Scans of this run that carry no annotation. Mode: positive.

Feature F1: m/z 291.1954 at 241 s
m/e,abundance
291.195,35
273.185,38
161.096,42
149.096,31
147.080,77
145.101,64
135.080,87
131.086,54
121.065,33
119.086,100
117.070,45
109.065,36
107.086,46
105.070,40
97.102,40
95.086,36
93.070,48
91.055,35
81.070,87
79.055,58
67.055,43
55.055,37

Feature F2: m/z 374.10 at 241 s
m/e,abundance
315.086,5
300.062,2
299.055,2
287.091,12
272.067,5
259.096,39
256.073,18
255.065,9
239.055,3
200.031,3
197.044,100
193.049,25
185.044,9
182.021,4
167.034,17
107.049,5

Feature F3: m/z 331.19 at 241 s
m/e,abundance
331.189,3
317.060,15
316.057,100
315.049,19
302.038,4
301.034,21
299.054,3
298.047,6
288.058,2
287.055,23
270.052,3
197.045,3
181.013,4
134.036,9

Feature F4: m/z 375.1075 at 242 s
m/e,abundance
315.085,5
287.092,10
272.068,5
260.099,5
259.096,37
256.073,17
255.066,7
239.055,3
200.031,2
198.048,6
197.044,100
193.050,25
185.044,4
182.021,5
167.034,19
119.049,2
107.049,5

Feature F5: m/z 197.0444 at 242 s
m/e,abundance
197.044,100
183.024,4
182.021,59
164.010,14
154.026,11
153.018,2
137.024,2
136.015,15

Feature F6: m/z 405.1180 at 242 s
m/e,abundance
345.096,5
330.074,3
317.101,8
302.078,3
290.110,4
289.107,33
286.083,17
285.075,8
257.082,3
239.054,5
200.031,4
198.048,7
197.044,100
193.050,25
185.045,9
182.021,4
167.034,15
137.060,5

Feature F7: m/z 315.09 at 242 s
m/e,abundance
315.086,60
300.062,28
299.054,13
287.091,8
282.052,10
272.066,6
271.060,15
260.100,12
259.096,100
257.076,6
256.073,57
255.065,30
254.057,5
241.049,5
227.070,13
199.075,5
197.044,19
193.050,65
185.044,31
168.037,4
167.034,94
153.055,4

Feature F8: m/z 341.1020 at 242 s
m/e,abundance
341.102,54
263.070,4
217.049,3
203.034,25
180.037,5
179.034,88
177.018,14
165.087,9
164.083,100
163.075,56
161.023,4
149.060,6
149.023,7
147.044,11
137.060,18
135.081,3
133.065,3
133.028,5
132.052,4
131.049,65
107.049,7
103.054,35

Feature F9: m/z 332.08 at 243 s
m/e,abundance
332.084,53
318.062,3
317.061,29
316.057,100
315.050,17
302.038,10
301.034,29
299.054,4
298.047,6
288.058,6
287.055,23
286.083,2
272.067,4
259.096,11
256.073,6
197.044,22
193.049,11
181.013,5
167.034,2
134.036,11
121.029,3
107.049,10

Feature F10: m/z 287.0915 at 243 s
m/e,abundance
287.091,5
260.100,11
259.096,100
257.076,9
256.073,75
255.065,24
244.072,2
243.065,3
241.049,9
231.102,4
227.070,12
216.078,4
212.047,3
199.075,6
194.053,6
193.049,81
185.044,11
167.034,21
165.055,6
153.055,4
121.029,3
107.049,4

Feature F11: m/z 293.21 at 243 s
m/e,abundance
293.210,48
275.200,100
151.112,58
149.096,75
147.117,47
145.101,44
136.084,42
135.080,68
133.101,44
119.086,65
109.065,41
107.086,67
95.086,52
95.049,47
93.070,60
91.055,40
83.086,43
81.070,69
79.055,46
71.086,42
67.055,52
55.055,47

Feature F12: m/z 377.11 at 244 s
m/e,abundance
316.090,9
289.097,6
288.095,16
261.102,18
260.100,56
259.097,19
258.078,7
257.076,28
256.070,21
255.065,7
200.032,5
199.049,27
198.048,87
197.044,100
195.055,8
194.053,28
193.049,26
186.048,8
185.044,12
168.037,13
167.034,17
107.049,9

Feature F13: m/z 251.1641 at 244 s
m/e,abundance
251.164,100
205.159,16
187.148,10
177.164,13
145.101,9
135.117,9
135.080,7
125.060,9
123.081,14
121.101,15
111.081,6
111.044,25
109.101,15
109.065,6
107.086,16
97.101,10
95.086,30
93.070,8
81.070,11
69.071,7
67.055,8
55.055,12

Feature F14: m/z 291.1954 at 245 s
m/e,abundance
291.195,24
273.185,23
161.096,27
149.096,23
147.080,53
145.101,45
135.080,100
131.086,45
119.086,55
117.070,36
109.065,47
107.086,46
105.070,41
97.101,23
93.070,38
91.055,32
83.086,26
81.070,57
79.055,44
67.055,38
57.034,51
55.055,29

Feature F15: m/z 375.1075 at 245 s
m/e,abundance
315.085,5
287.091,14
272.068,5
260.099,5
259.096,38
257.077,2
256.073,18
255.065,10
239.055,2
227.070,2
198.048,7
197.044,100
193.049,27
185.044,5
182.021,5
167.034,22
107.049,5

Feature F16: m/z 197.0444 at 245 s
m/e,abundance
197.044,100
183.024,4
182.021,61
164.010,8
154.026,15
153.018,2
137.024,2
136.015,10

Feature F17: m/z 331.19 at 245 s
m/e,abundance
331.187,2
317.061,14
316.057,100
315.050,14
302.038,6
301.034,48
299.053,4
298.046,5
288.058,2
287.055,19
181.013,3
147.044,4
134.036,7

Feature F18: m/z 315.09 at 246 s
m/e,abundance
315.086,76
300.062,36
299.055,17
287.091,7
282.052,9
271.059,17
260.100,11
259.096,100
257.077,7
256.073,60
255.065,35
254.057,7
227.070,14
213.039,10
199.075,6
199.024,17
197.044,24
195.029,19
193.049,74
185.044,47
167.034,90
119.049,7

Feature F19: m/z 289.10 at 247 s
m/e,abundance
289.097,18
190.058,2
186.048,2
185.044,2
169.039,19
168.037,100
167.034,94
166.058,2
149.049,10
148.047,80
147.044,67
124.047,3
123.044,3
120.053,4
119.049,5
107.049,2

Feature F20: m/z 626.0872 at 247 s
m/e,abundance
626.087,100
533.051,5
507.037,12
506.029,9
505.021,17
498.060,4
487.047,7
486.036,5
485.032,17
479.043,7
477.025,5
412.995,20
393.005,22
387.016,8
377.032,6
375.015,4
359.021,16
358.012,7
357.005,16
341.009,4
264.979,6
147.044,38

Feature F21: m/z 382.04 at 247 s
m/e,abundance
378.035,4
377.032,36
360.024,13
359.021,100
358.023,3
342.014,3
341.010,23
331.026,2
317.011,2
313.016,3
285.021,4
258.990,23
241.982,3
240.979,55
236.984,5
222.966,2

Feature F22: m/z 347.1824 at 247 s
m/e,abundance
347.183,66
343.049,12
288.094,3
287.092,24
261.145,14
224.097,11
223.094,100
207.099,5
168.037,3
167.034,31
147.044,8
107.049,2

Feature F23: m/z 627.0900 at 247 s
m/e,abundance
627.090,100
508.042,12
507.036,27
506.026,23
505.020,33
487.048,13
486.036,16
485.032,25
480.047,10
479.042,19
413.998,14
412.995,39
394.009,14
393.005,42
387.015,16
377.031,16
359.021,42
358.011,20
357.005,35
264.979,15
148.047,10
147.044,87

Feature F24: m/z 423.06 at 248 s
m/e,abundance
387.017,4
382.035,4
378.034,7
377.032,47
372.030,2
369.005,3
367.998,4
360.024,15
359.021,100
358.022,3
341.010,13
258.989,6
240.979,14
236.984,2

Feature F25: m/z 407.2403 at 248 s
m/e,abundance
407.240,100
379.070,8
362.064,6
361.059,42
347.072,6
343.048,17
315.191,2
115.037,2

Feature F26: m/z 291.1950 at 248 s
m/e,abundance
273.185,34
161.096,22
147.080,100
145.101,42
135.080,31
131.085,38
125.096,33
121.065,22
119.086,98
117.070,34
109.101,21
107.086,40
105.070,28
97.101,49
95.086,23
93.070,38
91.055,34
83.086,24
81.070,68
79.055,52
67.055,43
55.055,44

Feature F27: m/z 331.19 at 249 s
m/e,abundance
331.187,40
317.061,13
316.057,100
315.052,7
313.176,4
309.012,3
302.037,10
301.034,57
287.054,14
221.115,5
201.979,3
134.036,5
121.029,4

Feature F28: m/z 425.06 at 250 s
m/e,abundance
395.074,5
380.036,2
379.031,16
378.036,8
361.023,10
360.024,16
342.013,2
335.219,3
334.030,9
333.027,75
331.013,5
316.019,11
315.016,100
313.000,5
287.022,2
256.072,10
64.010,14

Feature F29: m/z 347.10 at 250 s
m/e,abundance
347.102,19
332.079,8
331.076,23
330.070,3
318.058,3
317.055,33
316.053,100
315.050,12
302.074,3
288.058,4

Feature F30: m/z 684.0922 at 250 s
m/e,abundance
684.096,5
670.072,21
669.069,100
668.069,3
655.049,9
654.045,29
653.040,5
641.073,2
639.028,3
636.034,7
626.049,7
565.041,3
561.011,5
549.009,3
521.017,2
431.007,5
417.028,8
400.996,2
147.044,11

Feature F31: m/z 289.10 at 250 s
m/e,abundance
289.097,17
190.058,3
169.038,18
168.037,100
167.034,94
149.049,9
148.047,78
147.044,65
124.047,3
123.044,3
120.053,4
119.049,5
107.049,2

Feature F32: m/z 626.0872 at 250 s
m/e,abundance
626.086,100
533.053,5
507.036,11
506.029,8
505.018,16
487.048,7
486.040,5
485.031,16
479.041,9
477.026,4
412.995,18
394.007,4
393.005,21
387.016,7
377.032,6
359.020,13
358.013,8
357.005,17
264.979,6
261.109,7
161.057,13
147.044,37

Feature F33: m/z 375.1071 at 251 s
m/e,abundance
315.085,6
287.091,10
272.068,5
260.100,5
259.096,37
256.072,19
255.065,8
239.054,3
200.032,3
198.048,6
197.044,100
193.049,26
185.044,9
182.021,4
167.034,19
107.049,6

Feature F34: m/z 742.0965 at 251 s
m/e,abundance
728.077,18
727.074,59
713.055,28
712.050,70
699.074,4
698.032,27
697.026,100
694.041,9
684.056,16
683.031,5
682.010,4
670.034,8
669.032,23
668.049,4
667.052,12
654.006,4
653.033,6
652.024,7
641.030,4
443.007,9
417.026,5
400.994,4

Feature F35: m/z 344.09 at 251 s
m/e,abundance
330.073,24
329.065,4
315.049,100
301.070,3
287.054,4
285.075,3
257.080,6
229.086,8
167.034,26
163.039,5

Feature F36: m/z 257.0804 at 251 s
m/e,abundance
257.080,35
230.089,11
229.086,100
164.042,4
163.039,64
153.018,26
135.044,2
131.049,19

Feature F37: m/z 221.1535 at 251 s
m/e,abundance
221.153,47
203.143,10
185.132,17
161.132,43
159.117,10
147.117,10
143.085,12
133.101,15
121.101,14
119.086,28
107.086,90
105.070,27
95.086,26
95.049,29
93.070,100
91.055,17
83.086,11
81.070,46
79.055,37
69.070,15
67.055,12
55.055,10

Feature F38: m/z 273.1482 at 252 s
m/e,abundance
273.148,11
256.141,11
255.138,80
237.127,11
228.146,13
227.143,100
213.126,4
213.091,12
212.119,5
199.111,2
199.075,4
195.080,5
187.075,5
185.096,9
173.096,2
171.080,16
159.080,10
147.080,6
121.065,6
69.070,7

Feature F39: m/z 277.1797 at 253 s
m/e,abundance
175.112,4
163.112,3
161.096,6
149.132,3
147.117,6
138.063,6
137.060,100
135.117,6
133.101,4
121.101,6
119.086,3
111.044,11
109.101,3
109.065,5
107.086,7
95.086,7
93.070,7
81.070,15
79.055,4
69.070,5
67.055,7
55.055,3

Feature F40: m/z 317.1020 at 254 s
m/e,abundance
317.101,14
302.043,3
215.018,18
200.032,3
198.048,6
197.044,84
197.007,2
193.050,8
185.045,5
183.029,2
182.021,5
178.058,4
177.055,85
168.037,6
167.034,100
165.054,2
147.044,6
145.028,35
137.060,4
121.065,3
101.024,2

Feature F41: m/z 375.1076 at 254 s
m/e,abundance
375.107,13
360.083,7
346.065,4
345.060,34
332.084,4
315.087,6
287.091,13
272.068,4
260.100,4
259.096,40
257.076,3
256.073,18
255.064,9
200.032,5
198.047,7
197.044,100
193.049,27
185.044,8
183.029,4
182.021,4
167.034,38
107.049,4

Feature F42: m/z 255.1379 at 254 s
m/e,abundance
255.138,32
237.127,14
228.146,13
227.143,100
222.104,7
213.126,7
213.091,16
212.119,12
199.112,5
199.075,9
195.080,8
187.075,7
185.096,24
173.096,4
171.080,38
159.080,18
147.080,10
145.064,5
121.065,14
81.070,6
72.081,4
69.070,16

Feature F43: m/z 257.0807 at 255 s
m/e,abundance
257.080,10
230.089,13
229.086,100
211.075,2
164.042,5
163.039,66

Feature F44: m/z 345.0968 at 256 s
m/e,abundance
345.096,3
315.050,6
303.086,2
286.079,2
285.075,22
258.084,6
257.081,54
230.089,9
229.086,84
209.044,6
181.049,3
168.037,5
167.034,100
164.042,3
163.039,53
119.049,2
107.049,12

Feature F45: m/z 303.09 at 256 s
m/e,abundance
285.075,7
258.084,3
257.080,30
256.073,3
242.057,3
230.089,10
229.086,100
209.044,5
183.029,3
181.049,12
168.037,5
167.034,99
164.042,4
163.039,76
153.055,3
135.044,7
125.060,2
119.049,2
108.053,3
107.049,63

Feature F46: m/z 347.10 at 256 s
m/e,abundance
316.053,3
287.081,8
286.079,24
285.075,5
259.087,17
258.084,60
257.081,18
231.092,23
230.089,100
229.086,38
210.048,5
209.044,3
182.053,3
169.039,17
168.037,71
167.034,88
165.044,8
164.042,44
163.039,49
119.049,3
108.053,9
107.049,15

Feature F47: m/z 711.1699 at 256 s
m/e,abundance
592.115,6
591.114,43
420.755,4
368.083,12
367.079,100
343.066,21
281.159,3
279.059,3
257.762,3
257.082,5
229.088,7
55.902,3

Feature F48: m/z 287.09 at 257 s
m/e,abundance
287.089,47
259.087,5
258.085,15
231.092,24
230.090,88
229.086,19
169.040,3
168.038,15
167.034,100
165.044,9
164.043,39
163.039,32
148.048,4
147.044,65
123.044,3
120.053,3
119.049,6

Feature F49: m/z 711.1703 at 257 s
m/e,abundance
611.114,4
593.104,100
592.114,10
591.115,14
583.116,4
578.073,2
565.109,32
503.055,2
491.093,4
489.080,2
484.419,2
387.065,16
368.081,8
367.080,31
345.057,2
343.066,7
58.888,2

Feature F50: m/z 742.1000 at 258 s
m/e,abundance
640.068,12
639.061,11
623.062,30
622.057,100
612.073,12
611.064,7
595.067,5
594.062,24
583.070,11
579.038,7
506.030,4
505.023,17
496.046,3
398.009,9
375.017,16
374.019,4
373.000,4
358.014,5
357.006,71
356.011,4
338.994,5
229.087,4

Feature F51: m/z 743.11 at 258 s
m/e,abundance
640.066,10
639.059,5
624.066,10
623.062,54
622.057,59
613.079,5
612.072,9
611.064,6
595.066,11
594.063,14
583.070,7
580.046,5
579.037,5
506.027,6
505.023,15
398.009,6
375.017,29
358.011,15
357.006,100
338.994,7
257.081,5
229.087,6

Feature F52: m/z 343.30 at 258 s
m/e,abundance
285.076,19
257.081,47
241.236,10
240.233,100
229.086,70
209.045,4
183.175,4
181.050,3
167.034,81
163.039,43
107.050,10
95.086,2

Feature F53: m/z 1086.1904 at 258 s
m/e,abundance
641.072,4
640.067,24
639.060,15
623.061,18
622.057,100
621.057,3
613.076,2
612.072,10
611.065,10
595.065,3
594.063,14
583.070,6
505.023,8
496.047,3
398.009,4
375.018,3
357.006,7

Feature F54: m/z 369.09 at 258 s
m/e,abundance
345.060,6
344.079,15
343.076,100
325.062,3

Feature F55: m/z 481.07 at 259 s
m/e,abundance
430.035,5
412.026,5
385.002,12
376.021,5
375.017,41
371.021,5
366.992,11
358.009,14
357.006,100
343.026,5
338.994,8

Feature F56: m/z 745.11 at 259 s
m/e,abundance
625.065,18
624.064,19
507.025,7
378.021,6
377.017,59
376.021,9
375.019,11
373.992,10
372.985,18
360.011,15
359.007,100
358.009,28
357.006,29
349.022,14
342.003,9
340.995,17
331.012,11
303.017,9
285.076,13
257.082,18
229.086,15
163.039,8

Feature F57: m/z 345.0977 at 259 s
m/e,abundance
285.076,22
258.086,6
257.081,54
230.090,6
229.086,83
209.044,6
181.050,4
168.038,5
167.034,100
163.039,55
107.050,12

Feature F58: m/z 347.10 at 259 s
m/e,abundance
304.089,3
287.080,8
286.078,25
285.074,5
259.086,15
258.083,59
257.080,18
231.091,19
230.089,100
229.085,35
210.047,4
209.044,3
182.053,3
181.049,2
169.038,16
168.037,66
167.033,85
165.043,7
164.042,43
163.038,44
108.052,8
107.049,12

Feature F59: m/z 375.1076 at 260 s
m/e,abundance
315.086,11
300.063,4
288.094,3
287.091,25
283.060,2
260.100,6
259.096,51
255.065,4
227.070,2
217.049,4
209.044,7
197.044,8
193.050,3
168.037,6
167.034,100
163.039,31
161.023,3
137.060,8

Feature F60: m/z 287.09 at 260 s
m/e,abundance
287.091,49
260.100,5
259.097,48
258.084,8
255.066,2
231.092,13
230.089,47
229.086,10
227.070,4
193.050,3
168.037,10
167.034,100
165.043,4
164.042,20
163.039,53
148.047,4
147.044,69
123.044,2
119.049,5

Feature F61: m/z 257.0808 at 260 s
m/e,abundance
257.081,9
231.091,2
230.089,27
229.086,100
211.075,2
164.042,12
163.039,67
135.044,3

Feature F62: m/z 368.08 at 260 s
m/e,abundance
361.074,3
345.055,21
344.070,4
343.075,100
325.064,5
272.200,3
169.130,2
81.071,4
67.055,4

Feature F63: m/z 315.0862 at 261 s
m/e,abundance
315.086,41
301.068,3
300.063,27
288.095,2
287.091,19
283.060,13
272.067,2
260.100,11
259.096,100
256.071,3
255.065,10
244.073,3
227.070,7
217.049,10
167.034,14
165.128,3
164.042,4
163.075,3
163.039,69
149.060,3
137.059,2

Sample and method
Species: Euphorbiaceae
Acquired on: Q-Exactive Plus
Preparation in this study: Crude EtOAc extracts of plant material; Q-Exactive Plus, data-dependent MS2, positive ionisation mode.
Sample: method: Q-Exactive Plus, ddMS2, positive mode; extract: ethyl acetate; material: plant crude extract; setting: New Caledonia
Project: New Caledonian Euphorbiaceae part1
